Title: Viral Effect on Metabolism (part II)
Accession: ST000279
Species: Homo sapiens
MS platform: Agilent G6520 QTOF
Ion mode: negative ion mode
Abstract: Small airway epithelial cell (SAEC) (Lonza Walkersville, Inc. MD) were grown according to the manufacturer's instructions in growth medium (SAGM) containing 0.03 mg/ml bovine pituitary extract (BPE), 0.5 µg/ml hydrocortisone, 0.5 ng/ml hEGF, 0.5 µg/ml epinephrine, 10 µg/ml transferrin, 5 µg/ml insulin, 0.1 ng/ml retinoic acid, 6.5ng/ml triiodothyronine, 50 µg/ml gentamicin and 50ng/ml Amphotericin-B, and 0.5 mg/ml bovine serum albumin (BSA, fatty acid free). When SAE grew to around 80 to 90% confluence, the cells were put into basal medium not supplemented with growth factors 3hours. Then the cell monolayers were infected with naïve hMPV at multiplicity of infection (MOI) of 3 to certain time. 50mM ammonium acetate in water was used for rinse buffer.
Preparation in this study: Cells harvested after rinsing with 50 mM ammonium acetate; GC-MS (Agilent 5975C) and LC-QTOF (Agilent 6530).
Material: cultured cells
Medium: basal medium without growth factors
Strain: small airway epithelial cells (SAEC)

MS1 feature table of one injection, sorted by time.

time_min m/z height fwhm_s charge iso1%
26.81 475.301 3.4e3 77 - -
26.81 755.457 3.3e3 84 1 45
26.81 417.270 2.8e3 91 - -
26.81 392.242 2.0e3 57 - -
26.81 517.285 1.8e3 17 - -
26.81 451.309 1.7e3 23 - -
26.81 491.293 1.7e3 51 - -
26.81 515.279 1.5e3 7 - -
26.81 217.103 1.3e3 84 - -
26.81 759.389 1.3e3 18 - -
26.81 501.267 1.3e3 22 - -
26.81 481.302 1.2e3 30 - -
26.83 365.229 3.9e3 62 1 28
26.83 391.250 3.7e3 60 - -
26.83 347.212 3.3e3 59 - -
26.83 477.327 2.8e3 50 - -
26.83 409.279 2.4e3 46 - -
26.83 635.364 2.0e3 64 - -
26.83 117.000 1.9e3 121 - -
26.83 235.112 1.8e3 55 - -
26.83 617.370 1.6e3 12 - -
26.83 225.075 1.6e3 21 - -
26.83 438.966 1.5e3 11 - -
26.83 287.045 1.5e3 6 - -
26.83 303.218 1.3e3 15 - -
26.83 319.264 1.2e3 31 - -
26.84 301.236 2.7e3 29 - -
26.84 361.192 1.8e3 83 - -
26.84 538.326 1.7e3 65 - -
26.84 321.203 1.7e3 9 - -
26.84 495.284 1.6e3 61 - -
26.84 492.324 1.6e3 40 - -
26.84 775.437 1.5e3 63 - -
26.84 272.036 1.2e3 18 - -
26.84 429.261 1.2e3 6 - -
26.84 465.288 1.2e3 29 - -
26.84 590.339 1.2e3 33 - -
26.86 287.223 2.8e3 37 - -
26.86 232.179 2.2e3 49 - -
26.86 584.335 1.8e3 52 - -
26.86 627.363 1.4e3 29 - -
26.86 626.383 1.3e3 39 - -
26.86 652.388 1.2e3 29 - -
26.86 574.308 1.2e3 16 - -
26.88 344.990 3.9e3 12 - -
26.88 565.324 2.9e3 61 - -
26.88 592.332 2.8e3 55 1 57
26.88 460.306 2.4e3 27 - -
26.88 436.281 2.1e3 40 - -
26.88 621.356 1.8e3 72 - -
26.88 601.350 1.6e3 49 1 63
26.88 291.214 1.6e3 41 - -
26.88 637.355 1.4e3 40 - -
26.88 537.336 1.4e3 15 - -
26.88 488.967 1.4e3 9 - -
26.88 516.306 1.3e3 19 - -
26.88 299.220 1.3e3 14 - -
26.88 428.268 1.3e3 30 - -
26.89 583.343 3.6e3 58 - -
26.89 487.285 3.2e3 52 - -
26.89 608.383 3.0e3 88 - -
26.89 474.280 2.3e3 36 - -
26.89 261.128 2.2e3 134 - -
26.89 490.305 2.1e3 52 - -
26.89 566.316 1.9e3 49 - -
26.89 497.289 1.7e3 13 - -
26.89 503.290 1.5e3 5 - -
26.89 502.346 1.5e3 30 - -
26.89 502.250 1.2e3 17 - -
26.91 497.282 2.1e3 14 - -
26.91 499.287 2.1e3 8 - -
26.91 236.178 1.9e3 16 - -
26.91 199.171 1.7e3 127 - -
26.91 431.271 1.6e3 12 - -
26.91 430.251 1.6e3 125 - -
26.91 515.285 1.5e3 23 - -
26.91 307.160 1.3e3 8 - -
26.91 636.362 1.3e3 26 - -
26.91 634.377 1.2e3 35 - -
26.93 364.238 3.3e3 48 - -
26.93 445.290 2.6e3 26 - -
26.93 663.348 1.6e3 71 - -
26.93 389.269 1.5e3 24 - -
26.93 492.316 1.5e3 12 - -
26.93 637.363 1.3e3 8 - -
26.94 432.265 3.5e3 154 - -
26.94 419.274 3.0e3 30 - -
26.94 489.297 2.9e3 25 - -
26.94 418.253 2.4e3 151 - -
26.94 478.311 1.6e3 20 - -
26.94 623.356 1.5e3 41 - -
26.94 278.154 1.4e3 32 - -
26.94 539.311 1.2e3 23 - -
26.94 359.207 1.2e3 12 - -
26.94 619.343 1.2e3 54 - -
26.96 494.969 3.0e3 9 - -
26.96 544.966 2.7e3 8 - -
26.96 262.076 2.3e3 26 - -
26.96 462.292 2.2e3 32 - -
26.96 415.277 2.2e3 33 - -
26.96 563.355 2.0e3 38 - -
26.96 564.345 1.7e3 50 - -
26.96 377.195 1.4e3 24 - -
26.96 235.049 1.3e3 24 - -
26.98 430.975 3.3e3 11 - -
26.98 624.404 2.9e3 58 - -
26.98 404.233 2.3e3 95 - -
26.98 443.287 1.4e3 8 - -
26.98 375.186 1.2e3 38 - -
26.99 594.962 3.0e3 11 - -
26.99 530.967 2.1e3 15 - -
26.99 439.116 1.8e3 10 - -
26.99 420.266 1.7e3 10 - -
26.99 538.959 1.7e3 10 - -
26.99 517.293 1.5e3 6 - -
26.99 699.427 1.4e3 60 - -
26.99 279.233 1.4e3 11 - -
26.99 303.221 1.3e3 20 - -
26.99 471.278 1.3e3 26 - -
27.01 644.958 3.4e3 9 - -
27.01 249.978 2.7e3 12 - -
27.01 480.971 2.5e3 15 - -
27.01 383.121 2.2e3 134 - -
27.01 268.155 1.8e3 20 - -
27.01 513.286 1.7e3 21 - -
27.01 488.292 1.6e3 32 - -
27.01 617.360 1.6e3 33 - -
27.01 575.281 1.4e3 10 - -
27.01 647.360 1.3e3 103 - -
27.01 271.227 1.2e3 17 - -
27.03 337.226 1.2e3 19 - -
27.03 168.970 1.2e3 12 - -
27.04 255.021 1.9e3 8 - -
27.04 580.964 1.5e3 15 - -
27.04 401.283 1.4e3 6 - -
27.04 235.110 1.2e3 6 - -
27.06 448.268 3.2e3 129 - -
27.06 297.153 2.7e3 12 - -
27.06 344.996 2.3e3 11 - -
27.06 297.203 2.0e3 12 - -
27.06 603.348 1.7e3 58 - -
27.06 437.265 1.6e3 6 - -
27.06 134.976 1.5e3 53 - -
27.06 604.333 1.2e3 22 - -
27.08 174.060 4.2e3 163 - -
27.08 284.268 3.7e3 121 - -
27.08 241.219 2.5e3 29 - -
27.08 517.285 1.7e3 44 - -
27.09 311.171 2.9e3 14 - -
27.09 325.186 2.8e3 12 - -
27.09 269.248 1.6e3 17 - -
27.09 478.311 1.2e3 23 - -
27.11 414.253 3.6e3 133 - -
27.11 464.290 1.7e3 5 - -
27.11 630.960 1.2e3 19 - -
27.11 273.239 1.2e3 30 - -
27.13 446.275 1.9e3 33 - -
27.13 513.281 1.3e3 42 - -
27.13 339.201 1.2e3 7 - -
27.13 505.281 1.2e3 28 - -
27.14 275.107 3.2e3 142 - -
27.14 429.263 1.5e3 40 - -
27.18 192.070 2.6e3 147 - -
27.18 625.393 1.7e3 66 - -
27.19 345.001 2.8e3 76 - -
27.19 249.979 2.4e3 16 - -
27.19 450.308 2.4e3 32 - -
27.19 483.267 1.5e3 5 - -
27.19 471.270 1.5e3 38 - -
27.19 236.177 1.3e3 20 - -
27.19 277.060 1.3e3 16 - -
27.19 469.257 1.2e3 13 - -
27.19 503.296 1.2e3 23 - -
27.21 196.996 4.0e3 157 - -
27.21 514.296 1.2e3 39 - -
27.21 208.936 1.2e3 14 - -
27.23 291.103 3.0e3 69 - -
27.23 420.257 1.8e3 15 - -
27.23 327.016 1.6e3 65 - -
27.23 211.066 1.6e3 58 - -
27.26 470.257 2.3e3 32 - -
27.26 460.299 1.7e3 11 - -
27.26 457.278 1.5e3 5 - -
27.28 263.105 1.8e3 66 - -
27.28 236.180 1.3e3 12 - -
27.28 465.292 1.3e3 6 - -
27.29 334.145 2.0e3 137 - -
27.29 287.225 1.4e3 12 - -
27.29 194.058 1.3e3 9 - -
27.31 318.149 2.1e3 142 - -
27.31 369.104 2.0e3 88 1 38
27.31 287.047 1.9e3 47 - -
27.31 474.284 1.8e3 19 - -
27.31 462.286 1.6e3 22 - -
27.31 488.280 1.4e3 29 - -
27.33 171.103 1.7e3 116 - -
27.33 436.277 1.6e3 36 - -
27.34 460.305 1.6e3 26 - -
27.34 234.927 1.3e3 6 - -
27.36 781.471 1.3e3 128 - -
